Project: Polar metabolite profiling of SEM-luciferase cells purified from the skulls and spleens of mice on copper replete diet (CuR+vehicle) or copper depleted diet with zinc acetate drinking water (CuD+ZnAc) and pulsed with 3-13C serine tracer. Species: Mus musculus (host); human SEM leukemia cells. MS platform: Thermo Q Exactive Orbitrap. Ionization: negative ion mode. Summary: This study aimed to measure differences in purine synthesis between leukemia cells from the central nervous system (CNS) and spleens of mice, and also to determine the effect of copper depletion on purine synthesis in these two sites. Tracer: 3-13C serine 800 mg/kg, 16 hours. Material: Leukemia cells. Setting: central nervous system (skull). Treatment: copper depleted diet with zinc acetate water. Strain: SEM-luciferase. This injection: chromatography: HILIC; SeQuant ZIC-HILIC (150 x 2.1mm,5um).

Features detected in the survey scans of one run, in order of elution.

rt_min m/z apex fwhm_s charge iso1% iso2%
11.37 376.895 1.7e5 7 - - -
11.37 262.026 1.6e5 7 - - -
11.39 287.954 8.8e5 17 - - -
11.39 175.017 4.7e5 20 - - -
11.39 291.017 4.5e5 12 - - -
11.39 510.958 3.4e5 9 - - -
11.39 153.964 2.3e5 10 - - -
11.39 290.021 1.9e5 7 - - -
11.39 173.026 1.5e5 16 - - -
11.41 265.021 2.3e6 28 - - -
11.41 272.010 9.6e5 14 - - -
11.41 88.985 7.0e5 8 - - -
11.41 202.942 5.6e5 10 - - -
11.41 197.010 2.5e5 5 - - -
11.41 126.944 1.9e5 9 - - -
11.41 181.026 1.9e5 51 - - -
11.41 244.015 1.7e5 10 - - -
11.41 368.995 1.6e5 14 - - -
11.41 293.534 1.5e5 7 - - -
11.41 175.088 1.3e5 22 - - -
11.41 213.041 1.3e5 15 - - -
11.41 169.008 1.2e5 15 - - -
11.42 289.002 1.5e6 16 - - -
11.42 87.009 1.3e6 8 - - -
11.42 215.057 7.9e5 16 - - -
11.42 203.020 6.8e5 15 - - -
11.42 175.017 4.0e5 20 - - -
11.42 88.966 2.1e5 5 - - -
11.42 539.070 1.5e5 14 - - -
11.44 588.077 4.0e5 15 - - -
11.44 211.972 2.1e5 15 - - -
11.44 148.994 1.4e5 12 - - -
11.44 215.020 1.2e5 30 - - -
11.44 365.055 9.8e4 9 - - -
11.46 266.024 2.6e5 21 - - -
11.46 148.968 2.0e5 17 - - -
11.46 251.078 1.9e5 21 - - -
11.46 185.082 1.6e5 15 - - -
11.46 121.041 1.4e5 5 - - -
11.46 87.045 1.2e5 14 - - -
11.46 157.051 1.2e5 19 - - -
11.46 118.051 1.1e5 13 - - -
11.48 270.940 9.9e5 17 - - -
11.48 303.037 8.6e5 24 - - -
11.48 204.999 5.5e5 19 - - -
11.48 366.928 3.8e5 19 - - -
11.48 198.955 2.4e5 27 - - -
11.48 425.095 2.1e5 34 - - -
11.48 233.067 1.0e5 9 - - -
11.50 408.048 1.3e6 18 - - -
11.50 281.016 9.3e5 27 - - -
11.50 166.975 6.6e5 14 - - -
11.50 611.148 5.0e5 13 1 21 -
11.50 617.155 4.1e5 12 - - -
11.50 235.010 2.3e5 24 - - -
11.50 179.035 2.1e5 27 - - -
11.50 150.963 1.9e5 16 - - -
11.50 183.030 1.2e5 15 - - -
11.50 197.955 9.8e4 7 - - -
11.52 208.938 2.4e5 17 - - -
11.52 423.079 1.8e5 52 - - -
11.52 129.056 1.7e5 29 - - -
11.54 390.038 7.2e5 27 - - -
11.54 153.991 5.6e5 24 - - -
11.54 231.051 2.6e5 20 - - -
11.54 521.060 1.7e5 15 - - -
11.54 389.986 1.7e5 9 - - -
11.54 394.993 1.5e5 14 - - -
11.54 380.987 1.4e5 13 - - -
11.54 505.084 1.2e5 14 - - -
11.56 123.009 2.6e6 6 1 14 -
11.56 331.032 2.9e5 22 - - -
11.56 231.015 2.4e5 17 - - -
11.56 304.040 1.8e5 17 - - -
11.56 146.025 1.0e5 12 - - -
11.58 272.042 7.4e5 13 - - -
11.58 98.956 4.2e5 28 - - -
11.58 492.933 2.7e5 12 - - -
11.58 159.067 1.7e5 20 - - -
11.58 433.063 1.7e5 21 - - -
11.58 151.040 1.1e5 15 - - -
11.60 142.015 1.8e6 14 1 6 -
11.60 138.971 4.5e5 13 - - -
11.60 124.004 1.7e5 12 - - -
11.60 127.052 1.5e5 17 - - -
11.60 431.014 1.3e5 12 - - -
11.60 130.051 1.3e5 9 - - -
11.60 334.999 1.2e5 16 - - -
11.62 391.034 2.8e6 27 1 16 3
11.62 118.942 1.0e6 15 - - -
11.62 216.910 4.6e5 12 - - -
11.62 541.086 2.3e5 16 - - -
11.62 158.010 2.1e5 31 - - -
11.62 203.057 1.8e5 36 - - -
11.62 454.093 1.1e5 7 - - -
11.62 351.013 1.1e5 8 - - -
11.62 121.041 1.1e5 7 - - -
11.62 528.960 8.2e4 7 - - -
11.64 194.928 2.1e5 18 - - -
11.64 102.056 2.0e5 20 - - -
11.64 225.041 1.9e5 52 - - -
11.64 93.035 1.4e5 9 - - -
11.66 365.037 8.8e5 17 - - -
11.66 170.994 3.8e5 16 - - -
11.66 261.073 2.4e5 9 - - -
11.66 136.004 1.6e5 14 - - -
11.66 400.034 1.3e5 15 - - -
11.66 398.968 1.2e5 11 - - -
11.66 287.041 1.1e5 9 - - -
11.66 440.087 9.8e4 11 - - -
11.68 141.020 4.5e5 35 - - -
11.68 416.029 3.0e5 11 - - -
11.68 187.008 2.9e5 14 - - -
11.68 191.010 2.5e5 12 - - -
11.68 611.991 2.2e5 13 - - -
11.68 287.923 1.4e5 9 - - -
11.68 257.031 1.3e5 10 - - -
11.68 116.007 1.3e5 15 - - -
11.68 401.054 1.1e5 8 - - -
11.68 164.989 1.1e5 15 - - -
11.68 199.061 1.0e5 12 - - -
11.70 319.990 4.3e5 15 - - -
11.70 297.883 3.3e5 30 - - -
11.70 168.998 1.6e5 12 - - -
11.70 173.082 1.6e5 24 - - -
11.72 198.986 1.1e6 136 - - -
11.72 334.051 5.5e5 29 1 22 -
11.72 435.079 1.6e5 30 - - -
11.72 395.084 1.6e5 7 - - -
11.72 172.971 1.3e5 20 - - -
11.74 372.972 7.8e5 16 - - -
11.74 191.028 3.7e5 10 - - -
11.74 108.046 1.1e5 15 - - -
11.76 442.018 2.0e6 16 1 20 6
11.76 126.989 4.5e5 12 - - -
11.76 233.031 3.4e5 15 - - -
11.76 319.032 3.3e5 20 - - -
11.76 168.030 2.0e5 20 - - -
11.76 371.975 2.0e5 15 - - -
11.76 113.036 2.0e5 28 - - -
11.76 175.997 1.4e5 11 - - -
11.76 201.077 1.4e5 16 - - -
11.78 110.991 2.6e6 29 - - -
11.78 87.009 1.3e6 179 - - -
11.78 112.988 1.0e6 12 - - -
11.78 231.000 8.0e5 16 - - -
11.78 170.010 4.4e5 30 - - -
11.78 191.013 3.5e5 9 - - -
11.78 281.249 2.9e5 20 - - -
11.78 313.165 2.7e5 10 - - -
11.78 152.997 1.4e5 12 - - -
11.78 139.976 1.2e5 11 - - -
11.78 241.218 1.1e5 9 - - -
11.79 294.994 1.5e6 17 - - -
11.79 212.990 1.4e6 15 - - -
11.79 375.039 5.5e5 19 - - -
11.79 185.009 4.3e5 14 - - -
11.79 333.020 3.5e5 99 - - -
11.79 463.987 3.0e5 13 - - -
11.79 526.913 3.0e5 13 - - -
11.81 288.918 8.3e5 85 - - -
11.81 290.968 3.4e5 10 - - -
11.81 300.037 3.0e5 22 - - -
11.81 187.062 2.0e5 29 - - -
11.81 112.004 1.9e5 22 - - -
11.83 98.967 7.2e5 23 - - -
11.83 273.465 3.3e5 8 - - -
11.83 351.058 2.8e5 15 - - -
11.83 169.000 1.7e5 7 - - -
11.83 374.042 1.7e5 14 - - -
11.85 207.015 8.1e5 13 - - -
11.85 392.904 5.2e5 14 - - -
11.87 363.036 7.8e5 13 - - -
11.87 402.996 7.6e5 14 - - -
11.87 323.029 4.5e5 8 - - -
11.87 362.052 2.8e5 20 - - -
11.87 142.051 2.5e5 8 - - -
11.87 135.045 1.9e5 22 - - -
11.89 318.047 3.7e5 22 - - -
11.91 95.014 3.7e5 7 - - -
11.91 182.994 3.5e5 12 - - -
11.91 91.022 2.9e5 10 - - -
11.93 156.004 5.6e5 20 - - -
11.93 335.063 5.2e5 10 - - -
11.93 200.994 4.9e5 19 - - -
11.93 293.998 4.9e5 20 - - -
11.93 197.955 3.2e5 23 - - -
11.95 153.990 1.8e6 14 - - -
11.95 106.999 5.3e5 20 - - -
11.95 197.965 5.3e5 10 - - -
11.97 197.995 3.1e6 27 - - -
11.97 277.057 8.1e5 19 - - -
11.97 604.071 6.5e5 14 - - -
11.97 321.047 5.7e5 21 - - -
11.97 140.997 2.9e5 12 - - -
11.97 138.990 2.6e5 16 - - -
11.99 98.490 2.1e6 19 - - -
11.99 359.027 1.5e6 19 - - -
11.99 197.968 8.8e5 20 - - -
11.99 393.050 3.6e5 7 - - -
